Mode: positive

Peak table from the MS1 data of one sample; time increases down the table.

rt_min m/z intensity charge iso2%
13.50 291.605 6.1e0 - -
13.51 243.888 3.7e1 - -
13.51 149.030 9.1e0 - -
13.53 101.013 1.0e1 - -
13.54 447.250 3.8e1 - -
13.54 539.191 3.0e1 - -
13.54 163.990 5.1e0 - -
13.55 110.022 2.4e1 - -
13.55 154.969 1.4e1 - -
13.55 128.956 9.1e0 - -
13.55 153.959 8.1e0 - -
13.55 213.893 7.1e0 - -
13.56 145.964 2.2e1 - -
13.58 165.991 2.3e1 - -
13.58 256.914 1.2e1 - -
13.58 538.522 5.1e0 - -
13.59 112.520 3.3e1 - -
13.59 101.506 8.1e0 - -
13.59 526.426 4.4e0 - -
13.60 541.190 2.0e1 - -
13.60 100.016 1.6e1 - -
13.61 223.988 1.7e1 - -
13.61 137.971 1.1e1 - -
13.61 284.920 1.8e1 - -
13.61 313.907 1.2e1 - -
13.62 448.269 1.3e1 - -
13.62 138.977 1.1e1 - -
13.62 114.018 1.0e1 - -
13.62 147.948 5.9e0 - -
13.63 145.957 1.8e1 - -
13.65 223.995 2.1e1 - -
13.65 101.008 8.1e0 - -
13.66 312.267 3.2e1 - -
13.66 100.013 2.0e1 - -
13.66 570.471 7.1e0 - -
13.67 156.994 1.1e1 - -
13.67 562.542 5.1e0 - -
13.67 584.500 4.1e0 - -
13.67 140.999 3.6e1 - -
13.67 243.892 3.6e1 - -
13.67 185.998 6.1e0 - -
13.68 113.966 2.1e1 - -
13.68 302.989 2.1e1 - -
13.68 128.955 9.1e0 - -
13.68 282.918 7.7e0 - -
13.69 145.961 3.0e1 - -
13.69 101.074 2.0e1 - -
13.70 101.510 1.5e1 - -
13.70 102.130 1.4e1 - -
13.70 130.972 6.1e0 - -
13.73 447.257 3.5e1 - -
13.73 245.890 2.2e1 - -
13.75 145.962 2.4e1 - -
13.76 182.970 3.7e1 - -
13.77 102.126 8.1e0 - -
13.77 161.979 7.1e0 - -
13.77 796.547 6.8e0 - -
13.77 487.346 6.1e0 - -
13.78 113.971 1.7e1 - -
13.78 137.972 1.1e1 - -
13.79 117.967 1.0e1 - -
13.80 337.279 9.1e0 - -
13.80 409.365 4.1e0 - -
13.81 408.365 8.9e0 - -
13.82 614.466 9.1e0 - -
13.83 364.339 6.6e0 - -
13.83 142.992 1.4e1 - -
13.83 101.509 1.3e1 - -
13.83 154.970 1.3e1 - -
13.83 201.007 6.1e0 - -
13.84 795.551 1.0e1 - -
13.84 114.017 9.1e0 - -
13.84 716.568 6.1e0 - -
13.85 102.131 8.8e0 - -
13.85 102.099 6.1e0 - -
13.88 113.018 2.8e1 - -
13.88 167.989 5.1e0 - -
13.89 110.021 2.3e1 - -
13.89 100.013 1.8e1 - -
13.89 452.414 1.3e1 - -
13.89 128.950 5.1e0 - -
13.89 527.431 4.1e0 - -
13.89 125.973 8.1e0 - -
13.89 540.575 6.0e0 - -
13.90 101.075 2.1e1 - -
13.90 284.919 1.9e1 - -
13.90 101.013 8.1e0 - -
13.91 286.922 1.2e1 - -
13.91 111.982 6.4e0 - -
13.92 241.891 2.4e1 - -
13.92 337.284 1.1e1 - -
13.93 114.014 8.1e0 - -
13.94 109.525 4.1e0 - -
13.95 223.991 2.3e1 - -
13.96 658.508 1.4e1 - -
13.96 878.640 4.1e0 - -
13.97 243.893 4.5e1 - -
13.97 101.071 1.6e1 - -
13.99 145.960 2.6e1 - -
13.99 165.992 1.9e1 - -
13.99 608.610 7.1e0 - -
14.00 182.968 3.9e1 - -
14.00 101.014 1.2e1 - -
14.00 663.482 8.1e0 - -
14.00 102.128 1.1e1 - -
14.01 245.884 2.4e1 - -
14.01 634.611 8.1e0 - -
14.02 140.999 4.0e1 - -
14.02 146.992 7.1e0 - -
14.03 113.019 2.9e1 - -
14.03 138.976 9.1e0 - -
14.03 102.508 8.1e0 - -
14.03 128.955 7.1e0 - -
14.04 795.541 6.7e0 - -
14.05 186.984 2.9e1 - -
14.05 101.076 2.4e1 - -
14.05 526.429 1.2e1 - -
14.05 137.968 1.0e1 - -
14.05 702.536 1.0e1 - -
14.05 153.960 6.1e0 - -
14.07 115.966 3.4e1 - -
14.07 223.998 2.4e1 - -
14.08 102.133 1.5e1 - -
14.08 117.964 1.4e1 - -
14.08 149.025 9.1e0 - -
14.08 496.491 7.1e0 - -
14.08 480.453 6.1e0 - -
14.09 140.999 4.2e1 - -
14.10 145.959 2.2e1 - -
14.10 241.890 2.0e1 - -
14.10 165.986 1.4e1 - -
14.10 364.330 4.1e0 - -
14.11 284.916 2.5e1 - -
14.11 639.148 1.4e1 - -
14.12 144.990 1.4e1 - -
14.12 178.995 8.1e0 - -
14.12 377.341 6.1e0 - -
14.13 112.520 3.5e1 - -
14.14 113.970 1.4e1 - -
14.14 195.994 6.0e0 - -
14.15 223.994 2.6e1 - -
14.15 113.017 2.4e1 - -
14.15 531.402 1.1e1 - -
14.15 554.563 8.1e0 - -
14.15 454.435 5.1e0 - -
14.16 243.892 4.1e1 - -
14.16 109.526 4.1e0 - -
14.16 141.956 1.5e1 - -
14.16 138.977 1.3e1 - -
14.16 101.011 1.3e1 - -
14.16 506.255 1.0e1 - -
14.17 114.019 1.0e1 - -
14.18 311.265 4.5e1 - -
14.18 156.995 1.3e1 - -
14.18 137.969 1.2e1 - -
14.19 448.256 3.9e1 - -
14.19 102.135 8.1e0 - -
14.19 160.985 5.1e0 - -
14.20 182.971 3.9e1 - -
14.20 271.100 1.6e1 - -
14.20 188.978 5.1e0 - -
14.20 602.578 4.6e0 - -
14.20 632.625 4.1e0 - -
14.21 100.012 2.2e1 - -
14.21 467.425 7.1e0 - -
14.22 702.531 1.8e1 - -
14.22 579.190 5.1e0 - -
14.22 144.955 5.1e0 - -
14.22 141.987 4.4e1 - -
14.22 101.072 1.9e1 - -
14.22 526.435 1.7e1 - -
14.22 154.974 1.4e1 - -
14.22 639.147 1.3e1 - -
14.22 378.348 1.1e1 - -
14.22 291.904 5.1e0 - -
14.24 144.995 1.5e1 - -
14.24 606.593 9.1e0 - -
14.24 117.965 8.1e0 - -
14.24 352.320 8.1e0 - -
14.25 466.267 4.1e1 - -
14.25 270.100 3.9e1 - -
14.25 541.192 2.5e1 - -
14.25 156.989 1.3e1 - -
14.25 487.361 1.3e1 - -
14.25 399.331 6.1e0 - -
14.27 245.885 2.1e1 - -
14.27 101.967 8.1e0 - -
14.27 110.022 1.7e1 - -
14.28 187.989 6.1e0 - -
14.29 101.074 2.0e1 - -
14.29 570.472 1.6e1 - -
14.30 505.257 4.3e1 - -
14.30 142.994 2.1e1 - -
14.30 639.134 1.3e1 - -
14.30 117.963 1.1e1 - -
14.30 102.510 6.1e0 - -
14.30 160.988 4.1e0 - -
14.31 113.964 1.4e1 - -
14.32 270.105 3.5e1 - -
14.32 102.098 5.1e0 - -
14.33 524.534 6.9e0 - -
14.33 570.454 1.3e1 - -
14.33 291.607 6.1e0 - -
14.33 100.959 5.1e0 - -
14.34 271.100 1.9e1 - -
14.34 100.015 1.9e1 - -
14.34 103.965 6.4e0 - -
14.35 443.344 1.8e1 - -
14.35 378.348 1.2e1 - -
14.35 125.973 8.8e0 - -
14.36 101.012 1.5e1 - -
14.36 578.562 1.1e1 - -
14.36 606.588 1.0e1 - -
14.36 449.271 1.0e1 - -
14.36 566.555 9.1e0 - -
14.37 452.412 1.4e1 - -
14.37 185.994 1.0e1 - -
14.37 113.518 5.1e0 - -
14.38 539.196 4.3e1 - -
14.38 245.890 3.0e1 - -
14.38 483.288 1.4e1 - -
14.38 154.967 7.1e0 - -
14.38 467.444 1.1e1 - -
14.38 576.554 8.9e0 - -
14.39 141.988 3.1e1 - -
14.39 290.615 1.4e1 - -
14.39 487.363 1.3e1 - -
14.40 142.996 1.8e1 - -
14.40 302.974 1.4e1 - -
14.40 543.207 1.0e1 - -
14.40 608.603 8.1e0 - -
14.41 641.124 8.1e0 - -
14.41 468.472 6.1e0 - -
14.42 245.885 2.1e1 - -
14.43 611.637 5.1e0 - -
14.43 507.279 2.2e1 - -
14.43 144.986 1.4e1 - -
14.43 290.606 1.0e1 - -
14.44 302.989 1.5e1 - -
14.45 186.984 3.0e1 - -
14.45 241.890 2.2e1 - -
14.45 478.433 1.4e1 - -
14.45 636.650 8.1e0 - -
14.45 634.594 5.2e0 - -
14.46 592.573 9.1e0 - -
14.46 536.514 7.9e0 - -
14.47 182.967 3.8e1 - -
14.47 311.259 3.8e1 - -
14.47 338.344 1.2e1 - -
14.47 101.968 8.3e0 - -
14.47 496.489 8.2e0 - -
14.48 114.016 1.5e1 - -
14.48 524.522 1.2e1 - -
14.48 577.546 4.1e0 - -
14.49 117.966 1.0e1 - -
14.49 564.554 8.6e0 - -
14.49 270.605 7.1e0 - -
14.49 223.998 2.9e1 - -
14.49 154.971 9.1e0 - -
14.49 304.980 6.2e0 - -
14.49 702.518 6.1e0 - -
14.50 100.017 1.7e1 - -
14.50 100.960 1.0e1 - -
14.50 101.009 1.0e1 - -
14.50 618.584 8.1e0 - -
14.50 182.197 6.1e0 - -
14.50 575.439 5.1e0 - -
14.51 145.960 2.6e1 - -
14.51 245.881 2.4e1 - -
14.51 640.089 4.1e0 - -
14.52 466.273 3.4e1 - -
14.52 662.673 6.1e0 - -
14.52 525.525 5.1e0 - -
14.53 242.896 5.8e0 - -
14.54 552.551 1.1e1 - -
14.54 141.986 3.5e1 - -
14.54 100.012 1.5e1 - -
14.54 632.621 1.2e1 - -
14.55 541.203 3.5e1 - -
14.55 510.509 1.6e1 - -
14.55 485.287 1.3e1 - -
14.55 113.965 1.0e1 - -
14.55 285.926 6.1e0 - -
14.55 295.904 6.1e0 - -
14.56 507.284 1.5e1 - -
14.56 584.529 1.0e1 - -
14.56 593.581 8.1e0 - -
14.56 495.479 5.1e0 - -
14.56 607.583 5.1e0 - -
14.57 141.001 4.1e1 - -
14.57 270.096 2.7e1 - -
14.57 576.537 9.1e0 - -
14.58 302.988 1.7e1 - -
14.58 101.012 1.0e1 - -
14.58 442.446 6.1e0 - -
14.59 256.266 4.0e1 - -
14.59 165.992 1.6e1 - -
14.59 244.891 1.3e1 - -
14.59 110.021 1.3e1 - -
14.59 524.507 1.0e1 - -
14.59 470.479 5.1e0 - -
14.60 311.262 3.2e1 - -
14.60 541.214 2.6e1 - -
14.60 610.599 6.1e0 - -
14.60 470.458 6.1e0 - -
14.60 290.619 1.1e1 - -
14.60 101.514 9.1e0 - -
14.60 149.029 5.1e0 - -
14.61 153.969 8.6e0 - -
14.61 685.111 8.1e0 - -
14.62 182.974 3.1e1 - -
14.62 621.625 1.0e1 - -
14.62 504.468 9.1e0 - -
14.62 687.132 8.1e0 - -
14.63 539.187 3.2e1 - -
14.63 448.263 3.0e1 - -
14.63 466.265 2.4e1 - -
14.63 102.131 1.1e1 - -
14.64 145.961 2.7e1 - -
14.64 566.561 1.6e1 - -
14.64 582.582 1.6e1 - -
14.64 244.890 1.0e1 - -
14.65 245.884 2.6e1 - -
14.65 101.074 2.6e1 - -
14.65 223.991 2.5e1 - -
14.65 144.990 1.5e1 - -
14.65 644.615 9.1e0 - -
14.65 117.962 8.1e0 - -
14.65 645.601 7.1e0 - -
14.65 140.998 4.6e1 - -
14.65 284.917 3.4e1 - -
14.65 100.017 1.8e1 - -
14.65 586.522 8.1e0 - -
14.66 112.518 3.3e1 - -
14.66 449.272 1.4e1 - -
14.66 454.445 9.1e0 - -
14.66 112.975 5.1e0 - -
14.66 465.426 4.1e0 - -
14.67 338.355 1.3e1 - -
14.67 616.582 8.1e0 - -
14.67 528.506 7.1e0 - -
14.67 167.996 6.1e0 - -
14.67 490.443 5.1e0 - -
14.68 534.501 1.3e1 - -
14.68 462.396 5.1e0 - -
14.69 141.981 4.6e1 - -
14.69 156.990 1.4e1 - -
14.69 519.486 4.1e0 - -
14.70 311.261 2.9e1 - -
14.70 609.612 1.1e1 - -
14.70 149.030 6.6e0 - -
14.71 505.267 3.4e1 - -
14.71 270.098 2.6e1 - -
14.71 507.291 1.8e1 - -
14.71 508.505 1.4e1 - -
14.71 524.504 1.3e1 - -
14.71 338.342 1.3e1 - -
14.71 542.581 6.9e0 - -
14.71 186.983 3.4e1 - -
14.71 142.996 1.9e1 - -
14.71 550.528 1.2e1 - -
14.71 101.967 9.1e0 - -
14.71 662.661 7.1e0 - -
14.72 302.982 2.0e1 - -
14.72 492.450 1.5e1 - -
14.72 592.580 1.3e1 - -
14.72 663.665 7.1e0 - -
14.73 102.132 1.4e1 - -
14.73 480.462 1.4e1 - -
14.73 483.476 1.0e1 - -
14.73 363.828 7.1e0 - -
14.74 102.096 5.1e0 - -
14.75 165.995 1.7e1 - -
14.75 504.454 1.5e1 - -
14.76 650.667 1.1e1 - -
14.76 293.888 7.1e0 - -
14.76 311.265 3.3e1 - -
14.76 639.149 1.7e1 - -
14.76 510.480 1.5e1 - -
14.76 602.571 9.1e0 - -
14.76 518.474 9.1e0 - -
14.76 549.532 6.1e0 - -
14.78 182.969 4.6e1 - -
14.79 186.989 3.4e1 - -
14.79 520.488 2.0e1 - -
14.79 286.915 1.5e1 - -
14.79 302.977 1.1e1 - -
14.79 256.928 1.0e1 - -
14.79 685.130 6.1e0 - -
14.80 270.106 2.8e1 - -
14.80 110.018 1.4e1 - -
14.81 580.575 2.2e1 - -
14.81 576.547 1.5e1 - -
14.81 586.534 1.2e1 - -
14.81 580.192 6.1e0 - -
14.82 112.518 2.9e1 - -
14.82 494.479 1.7e1 - -
14.82 498.488 7.1e0 - -
14.82 112.928 4.1e0 - -
14.82 284.917 3.6e1 - -
